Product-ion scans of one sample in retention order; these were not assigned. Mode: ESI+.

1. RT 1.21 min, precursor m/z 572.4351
<peaks>
572.4316,1000
555.3534,86
555.4282,64
184.0707,49
101.1028,37
137.0968,32
102.1321,28
293.2183,16
</peaks>

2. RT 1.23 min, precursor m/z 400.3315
<peaks>
400.3316,1000
249.1105,152
133.0650,136
233.1152,58
300.1653,50
383.1847,49
88.1136,40
85.0298,38
383.2758,37
299.1590,27
199.0720,26
187.1159,23
119.0845,20
256.9673,20
271.1462,18
365.2986,18
86.0320,14
341.2619,12
159.1168,12
144.0962,11
151.0765,10
101.1005,10
340.2550,10
157.0967,10
210.1086,9
341.2488,9
339.9609,9
337.1825,9
265.1343,8
135.0774,8
136.0840,7
271.1599,7
</peaks>

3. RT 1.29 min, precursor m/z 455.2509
<peaks>
455.2491,1000
59.0629,300
119.0858,168
284.1756,35
438.3473,25
283.1771,24
395.1538,24
260.1443,22
133.0623,21
420.2495,21
133.0844,20
228.2284,15
420.3580,14
414.1221,14
410.9659,14
358.8786,13
340.2891,12
145.1035,12
</peaks>

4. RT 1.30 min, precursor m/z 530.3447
<peaks>
530.3416,1000
389.2671,368
88.1124,268
415.2063,18
470.1735,18
103.0370,17
244.0547,17
59.0629,16
</peaks>

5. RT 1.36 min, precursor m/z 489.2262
<peaks>
489.2240,1000
59.0624,189
472.2759,138
416.2143,74
119.0851,63
250.1130,57
249.1122,54
133.0631,33
310.1707,27
135.0783,26
425.2250,17
134.0653,16
120.0877,14
309.1639,13
292.1687,12
415.2149,11
309.1773,11
232.1013,11
431.1852,10
335.1806,10
105.0716,10
177.1245,10
136.0811,9
231.1030,8
99.0450,8
310.1860,8
</peaks>

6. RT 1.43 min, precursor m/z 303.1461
<peaks>
303.1471,1000
267.1639,212
268.2326,97
268.1979,92
285.1654,90
268.2118,49
235.0906,36
286.2422,30
285.1877,30
257.2009,29
138.9985,28
198.9528,25
180.8995,24
286.1479,20
285.1269,20
267.2696,19
250.1972,19
59.0659,18
88.1150,17
138.9686,14
59.0629,9
</peaks>

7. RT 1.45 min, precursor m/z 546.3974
<peaks>
546.3973,1000
529.3721,202
184.0722,78
403.2288,36
485.2045,32
133.0853,24
291.2369,21
209.1130,20
459.2507,17
247.2026,16
425.1549,16
121.0670,12
165.0903,12
528.3340,11
191.1031,11
426.1567,10
207.9956,10
529.2734,8
</peaks>

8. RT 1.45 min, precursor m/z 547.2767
<peaks>
547.2760,1000
530.3759,176
59.0620,56
119.0871,48
383.1365,36
184.0687,35
403.2317,33
292.2388,17
529.1038,13
460.2421,12
291.2224,11
545.5354,11
529.3520,11
487.1812,11
134.0854,10
133.0643,10
404.2351,9
545.5090,9
487.1429,8
427.1711,8
121.0643,8
185.0731,8
122.0706,7
344.2030,7
</peaks>

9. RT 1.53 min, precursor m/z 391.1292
<peaks>
149.0225,1000
391.1259,164
167.0317,157
279.1550,94
</peaks>

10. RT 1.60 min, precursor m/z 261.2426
<peaks>
98.9773,1000
159.0325,389
159.9997,339
201.1095,315
99.9794,296
140.0023,263
141.0057,205
158.9949,202
201.0589,170
220.0919,147
160.0230,125
160.0336,109
201.0724,105
261.2406,80
201.0374,70
118.0835,54
201.0248,53
</peaks>

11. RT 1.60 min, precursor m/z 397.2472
<peaks>
397.2463,1000
59.0631,428
133.0632,111
135.0798,88
119.0845,82
207.1007,80
379.2893,50
361.3105,42
263.1237,42
256.9575,36
362.2428,34
119.0284,27
379.3187,26
133.1074,26
145.0986,24
115.0557,19
380.2682,17
</peaks>

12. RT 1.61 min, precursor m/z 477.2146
<peaks>
435.1676,1000
477.2113,593
229.0012,466
183.0407,184
379.1054,111
165.0300,104
117.0087,41
</peaks>

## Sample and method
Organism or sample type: Mus musculus
Study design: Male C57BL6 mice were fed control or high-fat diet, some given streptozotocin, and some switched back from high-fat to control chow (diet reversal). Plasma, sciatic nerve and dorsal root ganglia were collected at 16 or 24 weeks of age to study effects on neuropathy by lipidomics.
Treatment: high-fat diet plus streptozotocin
Strain: C57BL/6
Time: 16 weeks of age
Material: sciatic nerve
Dataset: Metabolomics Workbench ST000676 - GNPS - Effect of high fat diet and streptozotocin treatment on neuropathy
